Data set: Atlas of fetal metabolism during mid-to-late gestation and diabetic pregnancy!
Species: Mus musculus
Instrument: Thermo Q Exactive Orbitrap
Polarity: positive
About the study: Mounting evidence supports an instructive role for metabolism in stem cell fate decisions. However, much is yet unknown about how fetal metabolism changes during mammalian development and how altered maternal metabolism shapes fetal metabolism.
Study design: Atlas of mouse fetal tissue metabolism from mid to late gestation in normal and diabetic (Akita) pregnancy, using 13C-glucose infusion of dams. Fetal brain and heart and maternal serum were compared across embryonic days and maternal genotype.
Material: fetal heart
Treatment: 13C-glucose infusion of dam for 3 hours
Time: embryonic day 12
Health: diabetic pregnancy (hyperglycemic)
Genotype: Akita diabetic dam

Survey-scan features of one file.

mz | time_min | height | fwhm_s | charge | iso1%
216.1956 | 21.38 | 4.0e3 | 24 | - | -
138.0661 | 21.38 | 3.8e3 | 28 | - | -
278.9274 | 21.44 | 7.9e3 | 144 | - | -
216.0478 | 21.44 | 7.4e3 | 154 | - | -
217.0068 | 21.44 | 6.5e3 | 141 | - | -
269.0039 | 21.49 | 6.8e3 | 120 | - | -
372.0324 | 21.49 | 5.8e3 | 140 | - | -
374.9025 | 21.49 | 5.6e3 | 96 | - | -
121.9731 | 21.49 | 5.4e3 | 133 | - | -
80.0500 | 21.49 | 4.7e3 | 102 | - | -
234.0645 | 21.49 | 4.7e3 | 76 | - | -
166.1436 | 21.49 | 4.4e3 | 27 | - | -
196.1257 | 21.49 | 4.4e3 | 27 | - | -
254.0631 | 21.55 | 9.9e3 | 161 | - | -
238.8980 | 21.55 | 5.9e3 | 137 | - | -
198.0008 | 21.62 | 2.1e4 | 184 | - | -
212.0713 | 21.62 | 1.6e4 | 79 | - | -
218.9840 | 21.62 | 1.1e4 | 158 | - | -
245.0196 | 21.62 | 9.2e3 | 151 | - | -
175.9898 | 21.62 | 8.1e3 | 144 | - | -
281.9450 | 21.62 | 7.0e3 | 151 | - | -
233.9673 | 21.62 | 6.3e3 | 130 | - | -
118.1004 | 21.62 | 5.6e3 | 109 | - | -
314.1785 | 21.62 | 5.5e3 | 37 | - | -
212.1385 | 21.67 | 2.6e4 | 20 | - | -
178.9685 | 21.67 | 2.3e4 | 154 | - | -
196.9667 | 21.67 | 1.3e4 | 168 | - | -
200.9506 | 21.67 | 1.0e4 | 148 | - | -
343.8941 | 21.67 | 5.5e3 | 109 | - | -
353.2062 | 21.67 | 4.2e3 | 58 | - | -
217.9496 | 21.72 | 1.3e4 | 158 | - | -
162.0451 | 21.72 | 9.5e3 | 223 | - | -
299.2574 | 21.72 | 5.8e3 | 178 | - | -
202.9180 | 21.72 | 4.9e3 | 18 | - | -
138.0705 | 21.72 | 4.7e3 | 93 | - | -
178.0991 | 21.72 | 4.6e3 | 24 | - | -
140.9970 | 21.79 | 1.6e4 | 205 | - | -
240.9976 | 21.79 | 6.3e3 | 116 | - | -
359.9207 | 21.79 | 4.9e3 | 126 | - | -
171.1202 | 21.79 | 4.9e3 | 68 | - | -
221.9713 | 21.79 | 4.7e3 | 44 | - | -
180.9038 | 21.79 | 4.2e3 | 31 | - | -
100.0246 | 21.79 | 3.9e3 | 20 | - | -
212.1310 | 21.84 | 4.8e4 | 20 | - | -
139.0293 | 21.84 | 8.7e3 | 199 | - | -
212.3423 | 21.84 | 5.1e3 | 27 | - | -
151.0864 | 21.84 | 4.8e3 | 48 | - | -
223.9860 | 21.89 | 5.6e3 | 99 | - | -
131.0814 | 21.89 | 4.8e3 | 37 | - | -
596.2895 | 21.89 | 3.8e3 | 30 | - | -
123.0404 | 21.95 | 6.5e4 | 195 | 1 | 12
180.0442 | 21.95 | 3.6e4 | 201 | - | -
174.0008 | 21.95 | 1.6e4 | 164 | - | -
95.0400 | 21.95 | 1.1e4 | 158 | - | -
165.0703 | 21.95 | 5.7e3 | 154 | - | -
175.1076 | 21.95 | 5.0e3 | 54 | - | -
288.2526 | 21.95 | 4.7e3 | 134 | - | -
94.0655 | 21.95 | 4.5e3 | 120 | - | -
346.9809 | 21.95 | 4.0e3 | 30 | - | -
212.0620 | 22.01 | 6.2e4 | 30 | - | -
212.1259 | 22.01 | 4.7e4 | 14 | - | -
294.0555 | 22.01 | 1.5e4 | 184 | - | -
168.0436 | 22.01 | 8.5e3 | 209 | - | -
88.0583 | 22.01 | 7.3e3 | 513 | - | -
222.9461 | 22.01 | 7.2e3 | 154 | - | -
82.0142 | 22.01 | 4.4e3 | 51 | - | -
306.9279 | 22.07 | 9.0e3 | 161 | - | -
284.1962 | 22.07 | 5.0e3 | 27 | - | -
201.1233 | 22.07 | 4.9e3 | 102 | - | -
236.8971 | 22.07 | 4.8e3 | 75 | - | -
166.0460 | 22.12 | 5.4e4 | 233 | - | -
97.9917 | 22.12 | 4.0e4 | 178 | - | -
247.9825 | 22.12 | 1.6e4 | 158 | - | -
163.0292 | 22.12 | 1.6e4 | 226 | - | -
120.0237 | 22.12 | 1.3e4 | 198 | - | -
180.0026 | 22.12 | 1.1e4 | 151 | - | -
224.9411 | 22.12 | 7.0e3 | 144 | - | -
282.9246 | 22.12 | 5.7e3 | 141 | - | -
176.1279 | 22.12 | 5.0e3 | 178 | - | -
100.0396 | 22.12 | 4.9e3 | 92 | - | -
111.0443 | 22.12 | 4.3e3 | 41 | - | -
197.0167 | 22.18 | 5.2e4 | 177 | - | -
121.0189 | 22.18 | 1.7e4 | 209 | - | -
260.9971 | 22.18 | 1.5e4 | 154 | - | -
263.9602 | 22.18 | 9.6e3 | 141 | - | -
122.9699 | 22.18 | 5.7e3 | 144 | - | -
143.0301 | 22.18 | 5.1e3 | 85 | - | -
284.9875 | 22.18 | 4.6e3 | 54 | - | -
270.1804 | 22.18 | 4.4e3 | 44 | - | -
119.0397 | 22.24 | 1.1e5 | 191 | - | -
163.0327 | 22.24 | 1.6e4 | 167 | - | -
203.0063 | 22.24 | 1.1e4 | 165 | - | -
304.9864 | 22.24 | 7.6e3 | 144 | - | -
199.9798 | 22.24 | 7.0e3 | 147 | - | -
155.9900 | 22.24 | 5.1e3 | 68 | - | -
216.1955 | 22.24 | 4.8e3 | 37 | - | -
80.0251 | 22.24 | 4.4e3 | 61 | - | -
341.9371 | 22.24 | 4.1e3 | 34 | - | -
164.0667 | 22.29 | 1.1e5 | 195 | 1 | 13
212.1773 | 22.29 | 4.1e4 | 67 | - | -
215.9732 | 22.29 | 3.1e4 | 158 | - | -
173.0168 | 22.29 | 1.9e4 | 151 | - | -
156.0025 | 22.29 | 1.4e4 | 154 | - | -
282.9725 | 22.29 | 1.2e4 | 144 | - | -
174.0132 | 22.29 | 8.6e3 | 141 | - | -
159.0075 | 22.29 | 6.9e3 | 120 | - | -
174.9469 | 22.29 | 6.5e3 | 151 | - | -
199.9898 | 22.29 | 6.0e3 | 147 | - | -
274.9056 | 22.29 | 5.5e3 | 41 | - | -
253.9663 | 22.29 | 4.9e3 | 50 | - | -
138.0704 | 22.29 | 4.7e3 | 24 | - | -
213.1097 | 22.29 | 4.3e3 | 30 | - | -
195.9827 | 22.34 | 3.4e4 | 171 | - | -
199.9958 | 22.34 | 2.7e4 | 161 | - | -
250.9938 | 22.34 | 1.4e4 | 171 | - | -
271.0899 | 22.34 | 1.3e4 | 161 | - | -
219.9709 | 22.34 | 9.9e3 | 147 | - | -
118.0057 | 22.34 | 9.7e3 | 154 | - | -
203.9934 | 22.34 | 8.9e3 | 147 | - | -
212.9855 | 22.34 | 5.7e3 | 95 | - | -
123.0072 | 22.34 | 5.5e3 | 71 | - | -
239.9637 | 22.40 | 1.3e4 | 147 | - | -
223.0502 | 22.40 | 8.4e3 | 212 | - | -
141.0657 | 22.40 | 4.1e3 | 20 | - | -
196.1176 | 22.45 | 8.4e3 | 780 | - | -
205.1181 | 22.45 | 5.6e3 | 133 | - | -
288.1951 | 22.45 | 4.8e3 | 41 | - | -
186.9117 | 22.45 | 4.3e3 | 23 | - | -
201.9933 | 22.45 | 4.2e3 | 30 | - | -
215.1021 | 22.52 | 9.4e3 | 232 | - | -
193.1432 | 22.52 | 3.8e3 | 27 | - | -
139.0178 | 22.57 | 1.4e5 | 185 | - | -
182.0235 | 22.57 | 5.9e4 | 216 | - | -
212.1030 | 22.57 | 4.5e4 | 158 | - | -
212.1084 | 22.57 | 2.4e4 | 242 | - | -
157.0283 | 22.57 | 1.5e4 | 178 | - | -
197.0086 | 22.57 | 1.3e4 | 147 | - | -
125.0379 | 22.57 | 1.0e4 | 168 | - | -
167.0466 | 22.57 | 7.2e3 | 188 | - | -
124.0039 | 22.57 | 5.7e3 | 147 | - | -
143.0107 | 22.57 | 4.4e3 | 27 | - | -
212.0591 | 22.63 | 8.6e4 | 81 | - | -
137.9837 | 22.63 | 5.4e4 | 167 | - | -
120.9724 | 22.63 | 4.0e4 | 164 | - | -
122.0064 | 22.63 | 3.8e4 | 164 | - | -
141.0507 | 22.63 | 3.3e4 | 178 | - | -
291.0680 | 22.63 | 3.3e4 | 154 | - | -
212.1326 | 22.63 | 3.1e4 | 33 | - | -
195.9769 | 22.63 | 2.6e4 | 133 | - | -
136.9497 | 22.63 | 2.6e4 | 164 | - | -
96.9577 | 22.63 | 1.9e4 | 164 | - | -
304.9362 | 22.63 | 1.1e4 | 147 | - | -
260.9115 | 22.63 | 1.1e4 | 165 | - | -
202.9215 | 22.68 | 6.8e4 | 164 | - | -
162.9289 | 22.68 | 4.7e4 | 167 | - | -
290.0340 | 22.68 | 3.3e4 | 164 | - | -
274.0564 | 22.68 | 3.1e4 | 161 | - | -
135.0666 | 22.68 | 2.8e4 | 239 | - | -
275.0905 | 22.68 | 2.5e4 | 164 | - | -
356.0052 | 22.68 | 2.1e4 | 170 | - | -
268.8928 | 22.68 | 2.0e4 | 164 | - | -
200.9319 | 22.68 | 1.5e4 | 112 | - | -
212.0842 | 22.74 | 1.0e5 | 198 | - | -
212.1284 | 22.74 | 9.2e4 | 30 | - | -
212.0111 | 22.74 | 3.5e4 | 33 | - | -
124.0969 | 22.74 | 2.7e4 | 759 | - | -
212.0663 | 22.74 | 2.3e4 | 30 | - | -
202.0684 | 22.74 | 1.1e4 | 151 | - | -
395.9976 | 22.74 | 8.0e3 | 57 | - | -
128.9535 | 22.79 | 1.2e5 | 198 | - | -
273.9594 | 22.79 | 2.7e4 | 177 | - | -
217.1793 | 22.79 | 2.6e4 | 239 | - | -
353.2062 | 22.79 | 2.2e4 | 26 | - | -
482.4040 | 22.79 | 2.1e4 | 20 | - | -
293.2216 | 22.79 | 1.5e4 | 13 | - | -
299.2576 | 22.79 | 1.5e4 | 26 | - | -
354.0351 | 22.79 | 1.4e4 | 37 | - | -
223.0633 | 22.79 | 1.4e4 | 13 | - | -
452.3939 | 22.79 | 1.4e4 | 16 | - | -
340.9150 | 22.79 | 1.3e4 | 184 | - | -
362.8972 | 22.79 | 9.4e3 | 167 | - | -
204.1595 | 22.79 | 8.4e3 | 150 | - | -
127.0754 | 22.79 | 8.3e3 | 458 | - | -
432.2372 | 22.85 | 1.2e5 | 20 | 1 | 26
290.2684 | 22.85 | 1.1e5 | 23 | 1 | 18
415.2106 | 22.85 | 7.5e4 | 23 | 1 | 24
212.0630 | 22.85 | 7.0e4 | 37 | - | -
258.2423 | 22.85 | 6.9e4 | 20 | - | -
327.0074 | 22.85 | 5.9e4 | 23 | - | -
213.0943 | 22.85 | 5.1e4 | 23 | - | -
304.2477 | 22.85 | 5.1e4 | 23 | - | -
329.0044 | 22.85 | 5.0e4 | 23 | - | -
332.2788 | 22.85 | 4.8e4 | 20 | - | -
212.0134 | 22.85 | 4.7e4 | 33 | - | -
223.0961 | 22.85 | 4.7e4 | 23 | - | -
318.2996 | 22.85 | 4.1e4 | 16 | - | -
315.2524 | 22.85 | 4.0e4 | 20 | - | -
288.2527 | 22.85 | 3.5e4 | 23 | - | -
258.2059 | 22.85 | 3.3e4 | 23 | - | -
376.3414 | 22.85 | 3.1e4 | 20 | - | -
423.2483 | 22.85 | 3.0e4 | 23 | - | -
244.2266 | 22.85 | 3.0e4 | 20 | - | -
330.2169 | 22.85 | 2.7e4 | 23 | - | -
394.3520 | 22.85 | 2.5e4 | 16 | - | -
196.0804 | 22.85 | 2.5e4 | 191 | - | -
212.0714 | 22.85 | 2.5e4 | 30 | - | -
177.0545 | 22.85 | 2.4e4 | 23 | - | -
438.3781 | 22.85 | 2.3e4 | 20 | - | -
313.1895 | 22.85 | 2.3e4 | 20 | - | -
249.1849 | 22.85 | 2.2e4 | 16 | - | -
297.9596 | 22.85 | 2.1e4 | 26 | - | -
306.2996 | 22.85 | 2.0e4 | 16 | - | -
267.2060 | 22.85 | 2.0e4 | 13 | - | -
212.1114 | 22.85 | 1.9e4 | 73 | - | -
316.2840 | 22.85 | 1.9e4 | 23 | - | -
350.3258 | 22.85 | 1.9e4 | 16 | - | -
296.9255 | 22.85 | 1.8e4 | 177 | - | -
352.3202 | 22.85 | 1.7e4 | 13 | - | -
161.0959 | 22.85 | 1.7e4 | 20 | - | -
240.1957 | 22.85 | 1.7e4 | 16 | - | -
262.2375 | 22.85 | 1.6e4 | 16 | - | -
91.0541 | 22.85 | 1.6e4 | 30 | - | -
348.3101 | 22.85 | 1.6e4 | 13 | - | -
364.3412 | 22.85 | 1.5e4 | 13 | - | -
388.2109 | 22.85 | 1.4e4 | 16 | - | -
359.3147 | 22.85 | 1.3e4 | 13 | - | -
286.2010 | 22.85 | 1.3e4 | 26 | - | -
336.1800 | 22.85 | 1.3e4 | 26 | - | -
149.0596 | 22.85 | 1.3e4 | 33 | - | -
274.9935 | 22.85 | 1.3e4 | 26 | - | -
241.2160 | 22.85 | 1.2e4 | 13 | - | -
287.2212 | 22.85 | 1.2e4 | 30 | - | -
283.2625 | 22.85 | 1.2e4 | 13 | - | -
344.0338 | 22.85 | 1.2e4 | 13 | - | -
332.0531 | 22.85 | 1.1e4 | 170 | - | -
418.8922 | 22.85 | 1.1e4 | 23 | - | -
351.9367 | 22.85 | 1.1e4 | 16 | - | -
267.1713 | 22.85 | 1.1e4 | 16 | - | -
126.0526 | 22.85 | 9.9e3 | 36 | - | -
229.1798 | 22.85 | 9.8e3 | 26 | - | -
296.9175 | 22.85 | 9.5e3 | 40 | - | -
239.1278 | 22.85 | 9.0e3 | 16 | - | -
198.1488 | 22.85 | 8.7e3 | 33 | - | -
234.0646 | 22.85 | 8.5e3 | 26 | - | -
138.0549 | 22.85 | 8.0e3 | 250 | - | -
400.2434 | 22.90 | 2.3e5 | 26 | 1 | 21
149.0232 | 22.90 | 2.0e5 | 20 | 1 | 8
278.2110 | 22.90 | 1.1e5 | 20 | 1 | 19
383.2169 | 22.90 | 1.1e5 | 26 | 1 | 21
447.9138 | 22.90 | 7.6e4 | 20 | - | -
205.0858 | 22.90 | 6.8e4 | 20 | - | -
256.2266 | 22.90 | 6.8e4 | 23 | - | -
272.2579 | 22.90 | 6.6e4 | 20 | - | -
330.1693 | 22.90 | 6.1e4 | 20 | 1 | 22
250.1799 | 22.90 | 5.9e4 | 20 | - | -
200.1643 | 22.90 | 5.9e4 | 23 | - | -
430.8874 | 22.90 | 5.9e4 | 16 | - | -
449.9109 | 22.90 | 5.8e4 | 16 | - | -
190.0497 | 22.90 | 5.4e4 | 23 | - | -
295.2375 | 22.90 | 5.2e4 | 20 | - | -
432.8843 | 22.90 | 4.6e4 | 13 | - | -
214.1799 | 22.90 | 4.3e4 | 23 | - | -
406.2216 | 22.90 | 4.1e4 | 23 | - | -
300.2891 | 22.90 | 4.0e4 | 16 | - | -
381.2967 | 22.90 | 3.8e4 | 16 | - | -
445.9169 | 22.90 | 3.4e4 | 16 | - | -
211.1692 | 22.90 | 3.3e4 | 23 | - | -
297.1592 | 22.90 | 2.5e4 | 23 | - | -
370.2330 | 22.90 | 2.5e4 | 30 | - | -
451.9079 | 22.90 | 2.4e4 | 13 | - | -
222.1487 | 22.90 | 2.3e4 | 20 | - | -
226.1797 | 22.90 | 2.3e4 | 23 | - | -
198.1852 | 22.90 | 2.2e4 | 23 | - | -
353.2657 | 22.90 | 2.1e4 | 13 | - | -
216.1957 | 22.90 | 2.1e4 | 23 | - | -
286.2738 | 22.90 | 1.9e4 | 20 | - | -
193.1585 | 22.90 | 1.9e4 | 23 | - | -
331.0016 | 22.90 | 1.9e4 | 26 | - | -
232.1904 | 22.90 | 1.8e4 | 30 | - | -
177.1271 | 22.90 | 1.8e4 | 16 | - | -
242.2109 | 22.90 | 1.8e4 | 20 | - | -
162.1123 | 22.90 | 1.8e4 | 23 | - | -
328.2013 | 22.90 | 1.6e4 | 20 | - | -
434.8814 | 22.90 | 1.6e4 | 13 | - | -
310.2005 | 22.90 | 1.6e4 | 20 | - | -
299.3050 | 22.90 | 1.6e4 | 33 | - | -
255.2316 | 22.90 | 1.6e4 | 26 | - | -
230.2109 | 22.90 | 1.5e4 | 23 | - | -
270.2789 | 22.90 | 1.4e4 | 20 | - | -
346.3309 | 22.90 | 1.4e4 | 13 | - | -
284.1962 | 22.90 | 1.4e4 | 33 | - | -
450.0097 | 22.90 | 1.3e4 | 23 | - | -
257.2218 | 22.90 | 1.3e4 | 16 | - | -
392.2865 | 22.90 | 1.2e4 | 30 | - | -
129.0910 | 22.90 | 1.2e4 | 331 | - | -
264.2528 | 22.90 | 1.2e4 | 13 | - | -
246.1959 | 22.90 | 1.1e4 | 20 | - | -
374.9027 | 22.90 | 1.1e4 | 26 | - | -
175.1479 | 22.90 | 1.1e4 | 20 | - | -
201.1850 | 22.90 | 1.1e4 | 30 | - | -
137.1324 | 22.90 | 1.0e4 | 202 | - | -
316.1876 | 22.90 | 9.9e3 | 13 | - | -
225.1846 | 22.90 | 9.8e3 | 13 | - | -
254.2111 | 22.90 | 9.4e3 | 13 | - | -
234.0893 | 22.90 | 8.3e3 | 214 | - | -
237.1958 | 22.96 | 2.4e5 | 23 | 1 | 16
238.1797 | 22.96 | 1.3e5 | 23 | 1 | 13
256.2630 | 22.96 | 1.2e5 | 16 | 1 | 17
117.0701 | 22.96 | 1.0e5 | 23 | 1 | 13
228.2318 | 22.96 | 8.0e4 | 20 | - | -
249.1957 | 22.96 | 7.5e4 | 20 | - | -
158.1538 | 22.96 | 7.1e4 | 23 | - | -
355.3675 | 22.96 | 6.9e4 | 16 | 1 | 25
310.3097 | 22.96 | 5.7e4 | 16 | - | -
680.4790 | 22.96 | 5.6e4 | 20 | 1 | 52
200.2008 | 22.96 | 4.7e4 | 16 | - | -
336.3254 | 22.96 | 4.2e4 | 20 | 1 | 28
220.1692 | 22.96 | 4.2e4 | 16 | - | -
405.1988 | 22.96 | 4.1e4 | 26 | - | -
186.1851 | 22.96 | 3.8e4 | 20 | - | -
242.2473 | 22.96 | 3.0e4 | 13 | - | -
214.2163 | 22.96 | 2.8e4 | 13 | - | -
283.2818 | 22.96 | 2.8e4 | 109 | - | -
210.1853 | 22.96 | 2.5e4 | 20 | - | -
231.1161 | 22.96 | 2.5e4 | 70 | - | -
428.8903 | 22.96 | 2.5e4 | 16 | - | -
241.0854 | 22.96 | 2.3e4 | 16 | - | -
327.0772 | 22.96 | 2.1e4 | 13 | - | -
251.1750 | 22.96 | 2.1e4 | 13 | - | -
261.1591 | 22.96 | 2.0e4 | 26 | - | -
230.1173 | 22.96 | 1.9e4 | 23 | - | -
225.1956 | 22.96 | 1.6e4 | 16 | - | -
91.0547 | 22.96 | 1.6e4 | 20 | - | -
166.0861 | 22.96 | 1.6e4 | 26 | - | -
240.1704 | 22.96 | 1.6e4 | 30 | - | -
219.0985 | 22.96 | 1.5e4 | 20 | - | -
146.1174 | 22.96 | 1.5e4 | 36 | - | -
234.1850 | 22.96 | 1.5e4 | 20 | - | -
174.1488 | 22.96 | 1.5e4 | 30 | - | -
190.1436 | 22.96 | 1.4e4 | 97 | - | -
156.1382 | 22.96 | 1.3e4 | 26 | - | -
182.1173 | 22.96 | 1.2e4 | 30 | - | -
208.1694 | 22.96 | 1.2e4 | 13 | - | -
194.1538 | 22.96 | 1.2e4 | 24 | - | -
331.2011 | 22.96 | 1.2e4 | 16 | - | -
344.1039 | 22.96 | 1.2e4 | 13 | - | -
663.4521 | 22.96 | 1.1e4 | 17 | - | -
209.1533 | 22.96 | 1.0e4 | 20 | - | -
188.1645 | 22.96 | 9.7e3 | 46 | - | -
252.0248 | 22.96 | 9.6e3 | 30 | - | -
297.2897 | 22.96 | 9.6e3 | 24 | - | -
147.0803 | 22.96 | 8.9e3 | 30 | - | -
421.1724 | 22.96 | 8.7e3 | 20 | - | -
221.0170 | 22.96 | 8.2e3 | 170 | - | -
181.1333 | 23.01 | 7.9e4 | 16 | - | -
169.1334 | 23.01 | 7.6e4 | 27 | - | -
236.0729 | 23.01 | 7.1e4 | 30 | - | -
172.1694 | 23.01 | 5.3e4 | 23 | - | -
190.9572 | 23.01 | 3.6e4 | 20 | - | -
188.9575 | 23.01 | 3.5e4 | 20 | - | -
151.0865 | 23.01 | 3.4e4 | 23 | - | -
284.2943 | 23.01 | 3.0e4 | 16 | - | -
226.1222 | 23.01 | 2.2e4 | 13 | - | -
212.1355 | 23.01 | 2.1e4 | 13 | - | -
144.1382 | 23.01 | 1.9e4 | 30 | - | -
433.3563 | 23.01 | 1.7e4 | 20 | - | -
165.1021 | 23.01 | 1.6e4 | 26 | - | -
163.0751 | 23.01 | 1.6e4 | 30 | - | -
234.9176 | 23.01 | 1.5e4 | 51 | - | -
362.0224 | 23.01 | 1.5e4 | 37 | - | -
243.1374 | 23.01 | 1.4e4 | 30 | - | -
162.0912 | 23.01 | 1.3e4 | 24 | - | -
154.1224 | 23.01 | 1.3e4 | 17 | - | -
250.9873 | 23.01 | 1.3e4 | 13 | - | -
119.0857 | 23.01 | 1.0e4 | 27 | - | -
122.0966 | 23.01 | 7.8e3 | 27 | - | -
220.1328 | 23.06 | 9.2e4 | 24 | - | -
202.1225 | 23.06 | 8.3e4 | 20 | 1 | 11
181.1697 | 23.06 | 1.8e4 | 14 | - | -
261.1955 | 23.06 | 1.4e4 | 17 | - | -
614.5706 | 23.06 | 1.4e4 | 28 | - | -
369.3830 | 23.06 | 1.1e4 | 24 | - | -
164.1069 | 23.06 | 8.0e3 | 13 | - | -
158.0963 | 23.12 | 4.3e4 | 20 | - | -
195.1854 | 23.12 | 2.0e4 | 14 | - | -
246.2423 | 23.18 | 2.3e5 | 17 | 1 | 13
274.2734 | 23.18 | 1.1e5 | 17 | 1 | 17
218.2111 | 23.18 | 6.8e4 | 21 | - | -
144.0807 | 23.18 | 2.1e4 | 21 | - | -
138.0661 | 23.18 | 1.7e4 | 59 | - | -
226.1589 | 23.18 | 1.7e4 | 14 | - | -
195.1128 | 23.18 | 1.4e4 | 28 | - | -
198.0910 | 23.18 | 1.1e4 | 14 | - | -
540.5335 | 23.18 | 4.6e3 | 14 | - | -
122.0601 | 23.24 | 4.5e4 | 31 | - | -
184.1694 | 23.24 | 1.9e4 | 38 | - | -
198.0549 | 23.24 | 1.0e4 | 25 | - | -
180.0806 | 23.30 | 8.4e3 | 14 | - | -
147.0551 | 23.30 | 8.1e3 | 29 | - | -
319.0537 | 23.30 | 5.8e3 | 72 | - | -
